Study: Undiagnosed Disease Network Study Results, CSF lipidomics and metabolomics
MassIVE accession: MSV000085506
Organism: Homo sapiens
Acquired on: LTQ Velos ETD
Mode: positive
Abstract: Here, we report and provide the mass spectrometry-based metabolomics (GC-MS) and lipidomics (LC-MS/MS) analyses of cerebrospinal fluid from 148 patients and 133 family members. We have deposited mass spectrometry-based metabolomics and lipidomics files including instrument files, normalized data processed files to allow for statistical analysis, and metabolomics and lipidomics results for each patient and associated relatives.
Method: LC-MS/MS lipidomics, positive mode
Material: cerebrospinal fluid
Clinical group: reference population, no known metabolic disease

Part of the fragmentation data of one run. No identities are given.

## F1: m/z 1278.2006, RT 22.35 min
• 1163.7770, 100
• 1191.0029, 86
• 879.9624, 56
• 1219.1030, 51
• 1196.1465, 34
• 1029.7294, 31
• 1228.7494, 27
• 1221.9891, 25
• 1116.1866, 21
• 1261.8168, 16
• 1242.5614, 16
• 1057.0480, 15
• 1205.4651, 14
• 1117.0477, 9
• 258.1428, 9
• 1243.7402, 7

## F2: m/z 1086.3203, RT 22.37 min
• 1038.3694, 100
• 1052.2433, 50
• 356.0012, 41
• 355.0794, 31
• 578.1068, 20
• 429.1408, 19
• 430.1063, 19
• 503.1260, 18
• 1036.6726, 11
• 281.9375, 10
• 281.1604, 9
• 800.1637, 8
• 520.3472, 7
• 504.1679, 7
• 1051.3932, 6
• 372.1016, 6
• 327.9263, 6
• 829.2059, 5
• 249.8614, 5
• 1037.6589, 5
• 869.6109, 5
• 360.1324, 5

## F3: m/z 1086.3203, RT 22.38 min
• 1037.1150, 100
• 355.0370, 75
• 429.1486, 61
• 503.1519, 56
• 1051.2283, 49
• 281.0567, 42
• 371.0707, 34
• 1035.9656, 17
• 798.9627, 15
• 267.0917, 14
• 1020.4977, 12
• 341.3137, 11
• 577.2448, 11
• 1070.0074, 9
• 359.0945, 8
• 1040.7361, 7
• 815.4883, 6
• 417.2611, 5
• 1044.8467, 5
• 1028.8834, 5
• 1037.7850, 4
• 325.0107, 4

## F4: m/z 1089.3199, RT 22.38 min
• 1040.1785, 100
• 1054.3311, 27
• 429.0253, 23
• 432.1079, 9
• 1038.7554, 9
• 446.0444, 9
• 357.2701, 8
• 504.9736, 7
• 1051.6406, 7
• 355.0506, 6
• 445.1866, 6
• 430.1565, 5
• 1053.0228, 5
• 341.3368, 5
• 266.9719, 5
• 300.0284, 4
• 506.1530, 4
• 989.5455, 4
• 431.1434, 4
• 284.1069, 4
• 519.8489, 4
• 358.2432, 4

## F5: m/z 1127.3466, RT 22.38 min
• 965.9955, 100
• 1092.5292, 92
• 994.6456, 83
• 1040.2690, 83
• 1068.7042, 49
• 619.4661, 30
• 1078.0577, 29
• 992.8791, 28
• 1010.5012, 19
• 1069.9036, 18
• 701.2805, 18
• 1074.4999, 13
• 1055.7087, 12
• 327.9015, 11
• 1111.5597, 9

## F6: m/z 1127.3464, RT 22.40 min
• 1039.0619, 100
• 965.1519, 41
• 1090.7693, 39
• 490.4302, 38
• 1074.9486, 31
• 994.1278, 25
• 815.5234, 22
• 476.5118, 21
• 890.8136, 20
• 810.8658, 17
• 807.5650, 15
• 957.5327, 15
• 1023.8164, 13
• 845.6910, 9
• 1077.9686, 8
• 1068.9485, 6
• 682.9484, 5
• 509.1214, 4

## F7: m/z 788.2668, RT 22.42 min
• 237.0879, 100
• 311.1028, 15
• 371.1638, 13
• 207.0465, 9
• 355.0406, 8
• 459.1110, 7
• 445.1331, 7
• 533.1384, 7
• 184.0647, 6
• 385.1202, 6
• 607.1957, 5
• 429.1688, 3
• 519.1416, 3
• 223.1758, 3
• 681.1945, 2
• 281.1091, 2
• 295.0372, 2
• 503.0901, 2
• 341.1600, 2
• 221.1140, 1
• 267.0334, 1
• 769.8245, 1

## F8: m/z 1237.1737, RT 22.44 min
• 1189.0150, 100
• 1221.0658, 52
• 1100.9719, 42
• 1203.0624, 41
• 1114.9806, 30
• 1205.1582, 19
• 1026.9672, 14
• 1220.3879, 13
• 1130.8955, 11
• 1204.4916, 8
• 1099.9891, 7
• 1114.2587, 6
• 1025.8552, 6
• 1012.8712, 6
• 1189.8575, 4
• 1116.9202, 4
• 1201.7760, 3
• 1221.7682, 2
• 1099.0555, 2
• 966.9645, 2
• 1041.0752, 2
• 893.1336, 2

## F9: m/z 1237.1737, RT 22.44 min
• 1187.8976, 100
• 1219.9388, 84
• 1100.0380, 60
• 1201.9559, 48
• 1203.9967, 32
• 1114.1301, 32
• 1129.9434, 18
• 1113.4215, 10
• 1025.9919, 9
• 1220.7635, 6
• 1012.0123, 6
• 1099.0223, 5
• 1115.9775, 4
• 966.1703, 3
• 937.9863, 3
• 1200.6494, 3
• 878.0036, 2
• 1040.0634, 2
• 936.9108, 2
• 1024.9575, 2
• 803.0213, 2
• 1221.6442, 1

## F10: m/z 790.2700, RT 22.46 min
• 262.2528, 100
• 237.0792, 54
• 264.2684, 26
• 239.0758, 14
• 238.0797, 13
• 610.5926, 11
• 628.6024, 10
• 280.2633, 9
• 612.6074, 8
• 250.2531, 7
• 184.0733, 5
• 598.5929, 4
• 282.2796, 3
• 311.0985, 2
• 252.2695, 2
• 312.1001, 1
• 442.3136, 1

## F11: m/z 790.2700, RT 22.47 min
• 610.5627, 100
• 262.2420, 34
• 628.5708, 33
• 237.0304, 22
• 264.2534, 10
• 612.5982, 10
• 239.0246, 9
• 238.0502, 7
• 598.6223, 3
• 207.1076, 2
• 311.0449, 2
• 609.2102, 2
• 371.1676, 2
• 373.0158, 2
• 312.1066, 1
• 313.0814, 1
• 357.0874, 1
• 387.1047, 1
• 444.8496, 1
• 366.3908, 1
• 385.0400, 1
• 355.1410, 1

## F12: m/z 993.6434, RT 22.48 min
• 935.5239, 100
• 904.9814, 11
• 906.0014, 4
• 635.4708, 3
• 830.9840, 2
• 936.4342, 2
• 831.8876, 1

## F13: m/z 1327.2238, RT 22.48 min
• 1277.0840, 100
• 1189.0129, 72
• 1293.1477, 63
• 1100.9453, 29
• 1188.1887, 28
• 1205.0929, 25
• 1115.0399, 24
• 1221.1655, 22
• 1202.9388, 22
• 1292.4960, 19
• 1263.0511, 18
• 1175.1152, 13
• 1276.4180, 12
• 1087.0532, 8
• 1220.2292, 7
• 1012.4626, 7
• 1204.0991, 6
• 1130.3950, 6
• 1291.5044, 5
• 1099.9916, 5
• 1086.1873, 4
• 1277.7549, 4

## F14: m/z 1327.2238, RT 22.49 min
• 1188.1433, 100
• 1276.3280, 95
• 1291.9526, 81
• 1275.6598, 54
• 1202.1190, 52
• 1219.4316, 34
• 1100.0109, 33
• 1204.1123, 28
• 1114.1359, 24
• 1174.0201, 21
• 1187.1346, 20
• 1220.2413, 18
• 1262.2316, 18
• 1130.2051, 18
• 1026.1016, 14
• 1290.9927, 13
• 1113.0459, 12
• 1012.1103, 11
• 1310.0692, 10
• 1205.9869, 10
• 1011.1594, 9
• 980.1962, 7

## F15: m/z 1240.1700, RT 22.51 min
• 1191.0618, 100
• 1222.9800, 60
• 1206.8657, 60
• 1103.0465, 48
• 1117.0294, 32
• 1205.0940, 23
• 1190.1628, 13
• 1102.0773, 12
• 1100.9539, 9
• 1222.1281, 8
• 1133.0348, 8
• 1029.1422, 6
• 1203.8221, 5
• 1116.0149, 5
• 1207.7574, 4
• 938.9252, 3
• 1027.0344, 3
• 1028.1179, 3
• 1158.5797, 3
• 1043.1161, 2
• 967.2545, 2
• 969.0477, 2

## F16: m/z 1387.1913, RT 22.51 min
• 1337.0481, 100
• 1249.1008, 72
• 1353.0730, 38
• 1265.1846, 23
• 1190.9622, 20
• 1161.0360, 17
• 1281.1183, 16
• 1175.0940, 16
• 1248.1078, 13
• 1263.2268, 13
• 1351.9996, 8
• 1323.2402, 7
• 1335.5479, 6
• 1264.2817, 5
• 1337.9248, 4
• 1280.0521, 4
• 1115.0403, 4
• 1247.2792, 4
• 1353.7583, 3
• 1262.3405, 3
• 1086.9681, 3
• 1160.1055, 3

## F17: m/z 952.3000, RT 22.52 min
• 903.1993, 100
• 237.0307, 15
• 902.3339, 12
• 681.1141, 6
• 607.1096, 3
• 935.5354, 3
• 311.0905, 2
• 355.0348, 1
• 371.0382, 1
• 533.1169, 1

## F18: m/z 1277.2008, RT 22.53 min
• 1189.4252, 100
• 1190.1047, 93
• 1260.9609, 55
• 1256.3788, 40
• 635.3481, 34
• 1161.4897, 33
• 1219.2546, 31
• 1116.1316, 29
• 1100.9879, 28
• 1012.8044, 28
• 821.7729, 27
• 1191.2207, 25
• 1217.8843, 24
• 1113.3733, 21
• 1234.4454, 21
• 1220.9512, 20
• 957.8685, 18
• 1162.5131, 17
• 460.9269, 17
• 1135.6859, 17
• 1143.5533, 16
• 1097.8517, 15

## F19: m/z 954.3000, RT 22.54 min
• 237.0791, 100
• 238.0798, 26
• 239.0757, 18
• 311.0978, 5
• 163.0603, 5
• 207.0686, 3
• 223.0634, 3
• 312.0986, 2
• 281.0506, 2
• 313.0952, 2
• 149.0446, 1
• 207.0322, 1
• 225.0444, 1

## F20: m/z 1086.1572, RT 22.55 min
• 1070.2432, 100
• 1054.1439, 93
• 1069.1305, 19
• 965.9810, 17
• 400.9393, 5
• 1052.4188, 4
• 756.9796, 4
• 999.0181, 3
• 355.3664, 3
• 1007.8483, 3
• 831.6760, 2
• 744.1456, 2
• 504.2520, 2
• 892.2362, 2
• 996.9335, 2
• 1051.1821, 2
• 1023.2659, 2
• 658.5195, 1
• 944.6271, 1
• 878.0323, 1
• 670.9717, 1

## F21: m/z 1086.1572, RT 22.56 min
• 1053.0265, 100
• 1069.2731, 55
• 1068.6537, 23
• 965.0996, 15
• 1067.5934, 4
• 891.0997, 2
• 832.6414, 2
• 707.9149, 2
• 1027.8717, 2
• 998.0510, 2
• 686.3490, 1
• 788.7544, 1
• 1053.6351, 1
• 1047.6808, 1
• 1049.6675, 1
• 774.6137, 1
• 799.4926, 1
• 1028.6115, 1
• 520.2487, 1

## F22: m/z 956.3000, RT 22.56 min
• 237.0791, 100
• 239.0758, 48
• 238.0797, 41
• 240.0767, 8
• 163.0602, 5
• 311.0978, 5
• 207.0688, 4
• 223.0631, 4
• 313.0953, 4
• 241.0715, 2
• 224.0636, 2
• 312.0997, 2
• 209.0653, 2
• 165.0568, 2
• 208.0678, 1
• 314.0974, 1
• 149.0448, 1
• 283.0466, 1
• 225.0573, 1
• 281.0512, 1
• 207.0328, 1
• 357.0676, 1

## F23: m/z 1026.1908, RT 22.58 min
• 993.9823, 100
• 906.0312, 20
• 1010.0477, 14
• 905.1496, 5
• 1009.1317, 4
• 831.9821, 2
• 992.5217, 2
• 817.9518, 2
• 994.9360, 1
• 920.1716, 1

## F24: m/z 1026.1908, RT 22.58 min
• 993.0720, 100
• 905.0593, 25
• 1009.1787, 14
• 1008.5406, 3
• 831.0275, 3
• 816.9901, 2
• 919.1404, 2
• 994.1560, 1

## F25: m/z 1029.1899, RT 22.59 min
• 996.0881, 100
• 995.2056, 27
• 908.0419, 21
• 1012.0467, 18
• 907.0802, 6
• 1010.9879, 5
• 834.0209, 2
• 906.1386, 2
• 922.0800, 1

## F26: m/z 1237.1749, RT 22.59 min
• 1189.0574, 100
• 1205.1003, 69
• 1221.1699, 62
• 1101.1321, 35
• 1115.0732, 30
• 1203.0856, 21
• 1026.9707, 19
• 1131.2944, 14
• 1114.2640, 12
• 1220.0208, 10
• 1013.1699, 9
• 925.0699, 6
• 1187.7871, 5
• 1117.1422, 5
• 1223.2433, 4
• 1025.8721, 4
• 939.0992, 4
• 1098.9562, 4
• 1229.4075, 4
• 893.0654, 3
• 645.2665, 3
• 1100.1807, 3

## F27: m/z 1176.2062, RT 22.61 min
• 1142.1115, 100
• 1128.0634, 47
• 1040.0793, 33
• 1160.2649, 31
• 1054.1659, 16
• 1144.1434, 12
• 1159.5208, 11
• 966.0497, 10
• 952.0965, 7
• 1143.4429, 5
• 1039.1649, 5
• 878.0789, 4
• 1053.2269, 4
• 818.1383, 3
• 965.2490, 3
• 906.0898, 2
• 1161.2729, 2
• 1070.1312, 2
• 1140.5786, 2
• 744.1458, 2
• 742.9699, 2
• 950.9220, 1

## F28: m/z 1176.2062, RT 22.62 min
• 1141.0477, 100
• 1126.9716, 58
• 1039.0321, 46
• 1158.9253, 46
• 1052.9919, 23
• 1143.0804, 13
• 965.0720, 11
• 950.9663, 10
• 1142.1301, 5
• 1068.8784, 3
• 1159.7012, 3
• 817.0343, 3
• 1127.6135, 2
• 1139.6492, 2
• 831.1298, 2
• 743.0742, 2
• 876.8783, 1
• 1055.1932, 1
• 979.0801, 1
• 890.8990, 1
• 862.8594, 1

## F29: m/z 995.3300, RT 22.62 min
• 907.1061, 100
• 906.2874, 20
• 833.0803, 20
• 819.0234, 8
• 905.1552, 7
• 832.0270, 5
• 908.2015, 5
• 699.0593, 3
• 936.7106, 3
• 685.1063, 2
• 221.1492, 2
• 759.0627, 2
• 834.0980, 2
• 773.1978, 2
• 745.1102, 2
• 698.2703, 2
• 831.1177, 1
• 817.2115, 1
• 818.0435, 1
• 756.8864, 1
• 879.9661, 1
• 684.0441, 1

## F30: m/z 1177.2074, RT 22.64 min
• 1144.1111, 100
• 1130.0735, 47
• 1042.1219, 46
• 1162.1709, 41
• 1146.0863, 19
• 1056.1096, 15
• 1143.0304, 12
• 968.0019, 10
• 1072.1327, 8
• 1041.2800, 7
• 967.0618, 6
• 1160.9778, 6
• 1129.2944, 6
• 1145.0649, 6
• 954.0093, 6
• 1040.3611, 5
• 820.0411, 4
• 1055.2406, 3
• 1070.8550, 3
• 745.7974, 2
• 966.0421, 2
• 953.0488, 2

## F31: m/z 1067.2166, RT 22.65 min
• 980.3749, 100
• 914.8769, 50
• 1010.6355, 48
• 892.3295, 43
• 1032.4633, 39
• 1016.4270, 31
• 797.8692, 27
• 1030.3516, 24
• 958.2776, 23
• 1049.8059, 22
• 885.4485, 22
• 764.5598, 21
• 1050.7063, 20
• 948.5904, 18
• 906.2302, 18
• 458.2274, 15
• 984.7311, 14
• 1051.8798, 11
• 777.7464, 11
• 827.7197, 10
• 806.4054, 10
• 970.0839, 9

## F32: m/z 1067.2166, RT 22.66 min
• 1049.6731, 100
• 1048.7013, 83
• 1007.5876, 54
• 979.1202, 53
• 994.8675, 40
• 786.7792, 36
• 905.2923, 33
• 977.9030, 32
• 810.2627, 30
• 1050.3235, 27
• 1009.3146, 27
• 839.6790, 24
• 1037.8409, 24
• 813.4991, 23
• 982.7748, 21
• 1029.0137, 21
• 968.5328, 19
• 1037.0869, 19
• 931.0498, 17
• 999.4736, 17
• 415.0043, 17
• 1025.7880, 16

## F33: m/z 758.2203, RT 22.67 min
• 281.0511, 100
• 341.0178, 72
• 415.0369, 48
• 221.0844, 45
• 299.0618, 43
• 149.0449, 41
• 355.0702, 39
• 359.0286, 30
• 147.0657, 25
• 225.0430, 18
• 429.0885, 15
• 326.9660, 14
• 207.0324, 13
• 344.9765, 10
• 239.0949, 9
• 266.9990, 8
• 285.0096, 8
• 475.0033, 6
• 400.9849, 5
• 503.1077, 4
• 295.1028, 3
• 223.0638, 3

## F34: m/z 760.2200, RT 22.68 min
• 281.0511, 100
• 341.0177, 60
• 149.0448, 57
• 221.0843, 51
• 282.0515, 40
• 299.0618, 40
• 283.0484, 37
• 147.0656, 36
• 343.0154, 35
• 342.0181, 34
• 355.0701, 31
• 417.0350, 30
• 415.0366, 28
• 416.0375, 25
• 359.0285, 25
• 225.0430, 20
• 356.0706, 19
• 357.0678, 19
• 300.0620, 18
• 301.0590, 15
• 361.0261, 15
• 360.0289, 15

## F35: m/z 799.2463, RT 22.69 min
• 184.0731, 100
• 124.9996, 5
• 295.8795, 3
• 272.2707, 3
• 539.7762, 2
• 218.9768, 2
• 376.2718, 2
• 578.1915, 2
• 345.7737, 2
• 619.8657, 2
• 343.1272, 2
• 371.3143, 2
• 727.0946, 2
• 264.2481, 2
• 134.0669, 2

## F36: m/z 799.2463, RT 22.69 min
• 184.0706, 100
• 739.6538, 50
• 547.4676, 20
• 781.8555, 13
• 740.7910, 6
• 750.6068, 3
• 738.6821, 3
• 507.4726, 3
• 741.7901, 3
• 766.5975, 3
• 780.7571, 3
• 494.7208, 3
• 718.7986, 3
• 451.4210, 2
• 731.3720, 2
• 398.0881, 2
• 635.8945, 2
• 342.4082, 2
• 544.4072, 2
• 565.6686, 2
• 714.1292, 2
• 709.4593, 2

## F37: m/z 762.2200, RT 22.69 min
• 506.1122, 100
• 283.0787, 96
• 505.1365, 95
• 281.1202, 83
• 282.0874, 69
• 507.1081, 63
• 431.1261, 62
• 504.1820, 52
• 432.0963, 42
• 430.1436, 36
• 284.0845, 32
• 433.0799, 24
• 503.1785, 21
• 429.0870, 19
• 357.0867, 18
• 343.0586, 18
• 285.0618, 15
• 301.0556, 12
• 299.0399, 11
• 356.1246, 11
• 341.0220, 10
• 342.0659, 10

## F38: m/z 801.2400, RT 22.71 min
• 184.0876, 100
• 783.7678, 13
• 768.6954, 13
• 198.1279, 12
• 559.2756, 12
• 671.7703, 10
• 185.1260, 8
• 782.6153, 8
• 446.4349, 7
• 547.5120, 4
• 757.6980, 4
• 772.8463, 3
• 461.4429, 3
• 549.2578, 3

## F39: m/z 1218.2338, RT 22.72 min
• 593.1459, 100
• 935.6022, 36
• 1161.6796, 22
• 1176.4863, 22
• 846.6303, 21
• 870.6367, 20
• 1158.4827, 18
• 724.2126, 18
• 1167.8357, 16
• 594.0226, 15
• 1201.9656, 14
• 919.2335, 12
• 1183.1482, 12
• 1200.8781, 10
• 1131.3054, 9
• 1048.9310, 8
• 479.7958, 6
• 1187.0734, 4

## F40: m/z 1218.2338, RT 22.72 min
• 1100.5886, 100
• 1130.1123, 87
• 1200.9169, 86
• 545.3398, 61
• 1180.4312, 47
• 1101.6823, 47
• 513.1765, 44
• 1159.5636, 40
• 1158.2039, 39
• 542.2279, 38
• 886.4004, 37
• 821.8310, 35
• 823.7096, 34
• 1075.4917, 31
• 633.0601, 30
• 1160.5271, 29
• 1175.2167, 26
• 1129.1393, 26
• 1155.7496, 26
• 1099.7520, 25
• 982.0071, 24
• 1186.6892, 18

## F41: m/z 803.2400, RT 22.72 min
• 759.5667, 100
• 760.6216, 92
• 714.8732, 63
• 184.1446, 61
• 679.4431, 40
• 661.5128, 25
• 767.4700, 25
• 785.6770, 24
• 401.0084, 19
• 784.6398, 18
• 185.1450, 16
• 550.7236, 13
• 551.4170, 12
• 765.4973, 12
• 601.4795, 11
• 530.2637, 10
• 793.5093, 10
• 504.2662, 9
• 787.3257, 9
• 680.5677, 9
• 705.5773, 9
• 357.1598, 9

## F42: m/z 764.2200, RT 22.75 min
• 283.0480, 100
• 343.0152, 63
• 149.0448, 54
• 284.0488, 48
• 345.0130, 48
• 281.0510, 44
• 282.0515, 40
• 285.0452, 40
• 151.0414, 39
• 419.0320, 39
• 344.0150, 39
• 223.0808, 38
• 357.0675, 31
• 221.0841, 31
• 147.0655, 30
• 301.0587, 29
• 418.0347, 28
• 417.0339, 28
• 359.0647, 26
• 361.0260, 25
• 149.0625, 21
• 342.0169, 20

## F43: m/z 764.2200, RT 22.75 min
• 507.0872, 100
• 283.0190, 87
• 509.0591, 52
• 508.0753, 50
• 284.0180, 49
• 433.0601, 49
• 284.9904, 45
• 506.0935, 41
• 282.0234, 35
• 432.0636, 34
• 281.0434, 31
• 505.1032, 30
• 431.0632, 29
• 434.0388, 22
• 435.1126, 15
• 746.9670, 14
• 343.0140, 14
• 357.0651, 13
• 345.0727, 11
• 359.0458, 11
• 344.0619, 11
• 300.9721, 10

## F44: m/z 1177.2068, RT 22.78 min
• 1143.1613, 100
• 1041.0529, 42
• 1129.2421, 37
• 1161.2245, 16
• 1055.1470, 14
• 1071.0634, 11
• 967.0679, 11
• 1145.0414, 10
• 1039.8687, 7
• 1128.6227, 6
• 953.0770, 5
• 879.1076, 4
• 1160.4904, 3
• 819.0439, 3
• 1041.6752, 3
• 1141.8535, 2
• 966.1782, 2
• 983.1762, 2
• 965.0564, 2
• 1053.6478, 2
• 771.0685, 2
• 952.1142, 2

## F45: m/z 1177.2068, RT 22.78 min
• 1142.0631, 100
• 1128.0515, 41
• 1040.0134, 25
• 1054.2227, 19
• 1070.3291, 12
• 1160.2511, 11
• 1144.0881, 10
• 966.0229, 8
• 951.9294, 8
• 1159.4924, 5
• 878.0320, 5
• 1069.7155, 4
• 1142.9888, 4
• 1053.1761, 3
• 742.9849, 2
• 355.1995, 2
• 965.3567, 2
• 1128.7914, 2
• 892.1348, 2
• 818.1281, 2
• 951.0823, 1
• 1056.0212, 1

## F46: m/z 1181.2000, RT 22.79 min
• 1145.9631, 100
• 1132.0530, 37
• 1044.1145, 33
• 1164.1351, 11
• 1058.1501, 10
• 1147.9398, 10
• 1043.0272, 9
• 1074.0928, 8
• 1163.4688, 4
• 1131.0613, 4
• 969.8991, 4
• 1057.2721, 4
• 1146.6829, 4
• 1042.0504, 3
• 955.8970, 3
• 1091.0266, 3
• 1123.1312, 3
• 968.7549, 3
• 881.9574, 2
• 967.8242, 2
• 1132.8177, 2
• 953.9324, 2

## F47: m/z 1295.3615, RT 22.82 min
• 1261.4476, 100
• 1260.7284, 89
• 428.9998, 40
• 355.1550, 38
• 503.0972, 32
• 430.2021, 21
• 431.1967, 20
• 1259.4330, 15
• 505.0259, 10
• 445.1144, 9
• 281.0218, 8
• 371.2023, 8
• 578.7765, 7
• 577.0798, 7
• 1244.6233, 7
• 357.0890, 7
• 800.3351, 6
• 1245.2848, 5
• 415.1171, 5
• 341.0714, 5
• 356.0873, 4
• 1022.4550, 4

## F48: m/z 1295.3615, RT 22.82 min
• 1260.1790, 100
• 429.0670, 59
• 1259.2498, 43
• 355.0943, 32
• 430.1071, 29
• 504.2844, 21
• 503.0907, 20
• 280.9916, 15
• 1258.1766, 15
• 340.9348, 14
• 1243.8822, 13
• 356.1131, 9
• 1257.4460, 9
• 326.0049, 8
• 445.0902, 7
• 281.9514, 6
• 890.0303, 5
• 578.0997, 5
• 415.1212, 5
• 327.0880, 5
• 1279.0558, 4
• 1049.2058, 4

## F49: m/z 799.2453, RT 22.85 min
• 184.0730, 100
• 295.0681, 4
• 226.0439, 3
• 124.9988, 3
• 135.1013, 3
• 105.0682, 3
• 675.7264, 3
• 337.6556, 2
• 160.8396, 2
• 95.9030, 2

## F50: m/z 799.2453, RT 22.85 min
• 184.0475, 100
• 781.6228, 18
• 547.3953, 13
• 741.6697, 6
• 658.6544, 4
• 740.6261, 3
• 295.0188, 3
• 770.8528, 2
• 739.7448, 2
• 782.5908, 2
• 765.5017, 2
• 570.1835, 2
• 563.4290, 2
• 618.6213, 2
• 540.5963, 2
• 565.4087, 2
• 580.4230, 2
• 714.4583, 1
• 593.7832, 1
• 778.2899, 1
• 749.4618, 1

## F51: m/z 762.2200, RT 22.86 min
• 505.1236, 100
• 507.1197, 99
• 283.0620, 97
• 282.1668, 72
• 506.1516, 71
• 281.0735, 56
• 431.0877, 44
• 433.1710, 41
• 284.0062, 34
• 432.1758, 31
• 504.1040, 27
• 285.0864, 23
• 430.2149, 21
• 342.9306, 19
• 745.0655, 18
• 503.1464, 16
• 429.1285, 15
• 357.1364, 14
• 358.1937, 13
• 341.0316, 12
• 299.0621, 10
• 300.9755, 10

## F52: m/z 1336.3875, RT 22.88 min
• 1248.0303, 100
• 1085.0212, 23
• 1195.0406, 23
• 1160.0801, 21
• 988.0950, 20
• 1273.3492, 20
• 1174.1115, 18
• 1278.7900, 17
• 1062.0522, 13
• 873.7629, 12
• 1245.9148, 10
• 1086.0154, 10

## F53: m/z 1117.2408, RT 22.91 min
• 1069.1354, 100
• 1101.1472, 82
• 995.1939, 81
• 980.8887, 60
• 1100.1870, 45
• 1083.2310, 39
• 1011.2089, 34
• 1085.1072, 34
• 994.2843, 32
• 993.0013, 19
• 893.0604, 17
• 904.9747, 12
• 1038.3481, 11
• 1074.8911, 10
• 819.2063, 10
• 1075.9917, 9
• 505.1298, 7
• 907.1791, 7
• 1076.7107, 6
• 891.4929, 6
• 860.6755, 4
• 1083.9735, 4

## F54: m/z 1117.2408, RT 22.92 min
• 1068.2174, 100
• 994.1259, 84
• 1100.3291, 35
• 1083.9509, 35
• 892.0240, 27
• 980.0891, 27
• 1082.1936, 25
• 993.0931, 23
• 1010.0645, 20
• 1029.0146, 17
• 905.0536, 11
• 730.0812, 9
• 623.8807, 9
• 941.0756, 8
• 817.2288, 8
• 996.2883, 7
• 1081.5920, 7
• 1098.8356, 7
• 818.1354, 6
• 1099.5525, 6
• 865.2388, 5
• 1058.7643, 5

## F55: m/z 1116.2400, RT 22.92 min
• 993.0587, 100
• 1067.0791, 72
• 1098.6978, 44
• 979.0148, 40
• 1099.3700, 36
• 1083.0541, 31
• 1081.2168, 25
• 1027.9659, 21
• 905.0655, 16
• 1009.0518, 14
• 816.8826, 9
• 891.0588, 7
• 595.0639, 5
• 1080.0941, 5
• 1076.8046, 5
• 904.3895, 4
• 1057.8571, 3
• 939.2298, 3
• 683.0870, 3
• 982.8038, 3
• 1021.1962, 3
• 831.2249, 3

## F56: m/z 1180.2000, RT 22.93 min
• 1163.1964, 100
• 1131.1394, 64
• 1145.2242, 34
• 1147.2119, 32
• 1162.1029, 20
• 1043.0879, 19
• 1144.2736, 18
• 1073.1342, 16
• 969.1907, 11
• 1057.1626, 11
• 1042.1625, 9
• 955.1692, 7
• 1122.6278, 7
• 1056.2441, 5
• 1064.7180, 5
• 797.1503, 4
• 846.5209, 4
• 1146.1807, 4
• 1055.4280, 3
• 832.3938, 3
• 835.0042, 3
• 968.1835, 3

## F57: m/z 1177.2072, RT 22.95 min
• 1161.1096, 100
• 1129.0770, 47
• 1145.1162, 42
• 1041.0774, 36
• 1143.1595, 29
• 1054.8658, 29
• 1070.9915, 23
• 967.1183, 12
• 1040.0488, 10
• 509.1820, 10
• 1142.1112, 7
• 790.9059, 7
• 966.0471, 7
• 1045.4346, 5
• 773.1751, 5
• 814.5557, 4
• 1127.9559, 3
• 1159.4541, 3
• 1039.0331, 3
• 744.7894, 3
• 716.7196, 2
• 1097.7393, 2

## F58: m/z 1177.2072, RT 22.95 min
• 1160.0038, 100
• 1128.0939, 49
• 1039.9117, 45
• 1144.0651, 26
• 1070.1240, 24
• 1142.2253, 21
• 1158.9340, 15
• 1039.0808, 14
• 966.0388, 14
• 1141.5947, 12
• 832.0865, 11
• 1077.7072, 9
• 964.9953, 9
• 1054.0563, 9
• 952.1830, 8
• 509.3337, 7
• 1127.2051, 6
• 1069.1140, 6
• 1139.0709, 5
• 1089.1252, 5
• 1053.1437, 5
• 950.7933, 5

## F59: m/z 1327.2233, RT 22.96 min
• 1189.0824, 100
• 1277.0981, 85
• 1293.1625, 64
• 1203.2266, 43
• 1101.0339, 43
• 1221.1865, 28
• 1205.1212, 26
• 1115.0936, 22
• 1114.3221, 14
• 1013.0599, 14
• 1292.2993, 13
• 1220.1193, 12
• 1131.5786, 10
• 1202.4635, 9
• 1175.0580, 9
• 1027.0840, 7
• 1204.4333, 6
• 1310.0248, 5
• 1187.1791, 5
• 1270.8667, 4
• 1201.6869, 4
• 1273.2277, 4

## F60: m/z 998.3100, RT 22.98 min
• 355.0695, 100
• 341.0168, 59
• 281.0507, 53
• 357.0673, 52
• 356.0702, 46
• 285.0091, 43
• 266.9989, 39
• 359.0283, 27
• 343.0158, 26
• 342.0176, 25
• 299.0619, 20
• 149.0446, 19
• 282.0505, 16
• 223.0633, 15
• 360.0295, 14
• 283.0492, 13
• 267.9983, 12
• 286.0084, 12
• 287.0068, 12
• 268.9959, 11
• 225.0426, 11
• 361.0251, 11

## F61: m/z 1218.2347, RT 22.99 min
• 593.1827, 100
• 573.4211, 21
• 1202.0624, 20
• 737.1175, 19
• 569.3488, 17
• 574.2635, 15
• 1131.0350, 15
• 1198.7679, 11
• 495.2989, 11
• 898.7615, 10
• 1126.8947, 9
• 1180.9374, 9
• 739.1592, 8
• 938.6077, 8
• 1165.9417, 6
• 967.9709, 6
• 1158.4856, 5
• 1098.9082, 5
• 513.5549, 5
• 743.0526, 3
• 1001.6272, 3

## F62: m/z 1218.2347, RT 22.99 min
• 573.3065, 100
• 1005.2205, 62
• 917.9974, 60
• 1129.4961, 58
• 1084.1230, 40
• 738.2812, 39
• 1054.3033, 37
• 1034.0433, 35
• 954.1149, 27
• 1142.7194, 25
• 1074.8738, 24
• 816.5187, 22
• 1168.7899, 19
• 1182.1820, 19
• 933.7066, 19
• 1160.1504, 19
• 1199.7914, 18
• 931.9802, 17
• 757.2251, 15
• 1160.9474, 14
• 1010.3134, 13
• 1166.9105, 13

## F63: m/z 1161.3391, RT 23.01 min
• 1112.6923, 100
• 429.0911, 89
• 1113.3965, 85
• 1127.3500, 41
• 431.0790, 32
• 429.9614, 29
• 357.0939, 25
• 282.0113, 18
• 504.0982, 16
• 579.2384, 16
• 1126.7329, 14
• 270.8572, 12
• 356.0564, 11
• 355.0401, 11
• 505.0620, 10
• 1097.3060, 8
• 669.1322, 7
• 1110.8457, 7
• 346.6790, 6
• 447.3559, 6
• 342.0392, 6
• 324.8955, 6
